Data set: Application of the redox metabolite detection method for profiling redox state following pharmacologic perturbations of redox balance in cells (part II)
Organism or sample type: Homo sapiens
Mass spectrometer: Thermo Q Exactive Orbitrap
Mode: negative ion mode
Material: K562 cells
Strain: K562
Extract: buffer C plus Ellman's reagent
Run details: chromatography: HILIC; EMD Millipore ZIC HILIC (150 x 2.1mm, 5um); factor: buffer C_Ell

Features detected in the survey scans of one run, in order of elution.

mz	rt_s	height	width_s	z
195.030	130	7.3e5	9	-
152.989	130	6.5e5	28	-
312.055	130	6.3e5	7	1
295.898	130	3.5e5	6	-
159.103	130	1.9e5	9	-
170.028	130	1.5e5	9	-
238.128	130	1.3e5	17	-
281.060	130	1.3e5	11	-
297.896	130	1.2e5	6	-
155.000	130	1.1e5	13	-
260.493	130	1.1e5	6	-
228.161	130	8.8e4	6	-
243.171	130	8.8e4	6	-
390.171	130	7.3e4	7	-
431.229	130	6.8e4	6	-
239.129	130	6.1e4	11	-
261.492	130	5.7e4	11	-
268.065	131	2.1e5	8	-
513.994	131	6.4e4	9	-
171.103	132	7.2e5	24	1
378.242	132	4.8e5	12	-
254.698	132	3.4e5	9	3
291.921	132	3.2e5	6	-
205.920	132	2.5e5	9	-
289.923	132	2.4e5	5	-
145.087	132	1.6e5	6	-
349.087	132	1.6e5	9	-
155.992	132	1.4e5	22	-
780.581	132	1.1e5	22	-
293.918	132	1.0e5	5	-
161.046	132	8.6e4	9	-
561.971	132	8.4e4	9	1
231.124	132	8.2e4	6	-
292.192	132	7.3e4	11	-
107.050	132	6.7e4	9	-
514.673	132	6.6e4	9	1
376.226	132	6.4e4	9	-
232.625	132	6.1e4	5	-
225.186	132	5.8e4	15	-
263.150	133	7.6e4	8	-
